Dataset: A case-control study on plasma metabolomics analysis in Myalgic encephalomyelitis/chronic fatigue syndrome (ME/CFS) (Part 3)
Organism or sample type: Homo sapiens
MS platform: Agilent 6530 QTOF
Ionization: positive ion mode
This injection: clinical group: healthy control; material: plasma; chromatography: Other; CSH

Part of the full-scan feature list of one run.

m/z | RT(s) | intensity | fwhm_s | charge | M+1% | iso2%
838.513 | 307 | 1.3e4 | 9 | 1 | 60 | 48
784.583 | 307 | 1.5e6 | 11 | 1 | 50 | 14
1606.114 | 307 | 1.5e4 | 4 | 1 | 90 | 53
806.566 | 308 | 5.6e4 | 11 | 1 | 52 | -
1568.157 | 309 | 7.7e4 | 10 | 1 | 90 | 45
720.556 | 309 | 1.2e4 | 4 | - | - | -
1592.157 | 312 | 2.8e4 | 9 | 1 | 98 | 67
818.603 | 313 | 3.6e4 | 6 | 1 | 54 | -
788.571 | 313 | 1.3e4 | 5 | - | - | -
766.573 | 314 | 3.3e5 | 5 | 1 | 52 | -
787.593 | 314 | 4.1e4 | 12 | - | - | -
1550.147 | 314 | 3.6e4 | 4 | 1 | 109 | 51
748.535 | 314 | 3.1e4 | 5 | 1 | 52 | 22
431.385 | 314 | 2.6e4 | 5 | 1 | 24 | -
716.536 | 314 | 1.5e4 | 6 | - | - | -
746.568 | 315 | 5.8e4 | 5 | 1 | 52 | -
430.379 | 315 | 3.5e4 | 5 | - | - | -
429.371 | 315 | 1.3e4 | 7 | - | - | -
842.636 | 315 | 1.3e4 | 10 | 1 | 59 | 33
796.584 | 317 | 7.8e4 | 11 | 1 | 55 | 15
792.588 | 318 | 7.6e4 | 6 | 1 | 50 | -
640.586 | 318 | 2.5e4 | 5 | 1 | 41 | 14
211.193 | 320 | 1.4e5 | 23 | 1 | 14 | 34
768.589 | 321 | 3.2e5 | 6 | 1 | 50 | 15
742.572 | 321 | 1.7e5 | 6 | 1 | 50 | -
225.208 | 321 | 1.3e5 | 22 | 1 | 14 | 33
239.224 | 321 | 4.4e4 | 19 | - | - | -
425.197 | 321 | 1.7e4 | 21 | - | - | -
439.212 | 321 | 1.4e4 | 13 | 1 | 20 | -
241.221 | 321 | 1.7e4 | 21 | 1 | 19 | -
186.057 | 322 | 6.9e4 | 27 | 1 | 15 | -
772.584 | 323 | 1.6e5 | 11 | 1 | 50 | 15
794.604 | 324 | 2.7e5 | 6 | 1 | 53 | 17
724.526 | 325 | 5.8e4 | 5 | 1 | 52 | -
540.534 | 325 | 3.1e4 | 8 | 1 | 39 | -
1628.194 | 325 | 1.4e4 | 4 | 1 | 95 | 58
810.600 | 326 | 1.7e5 | 7 | 1 | 57 | 17
479.391 | 326 | 1.3e4 | 25 | - | - | -
754.601 | 326 | 1.1e4 | 6 | - | - | -
731.605 | 326 | 3.1e5 | 6 | 1 | 50 | 13
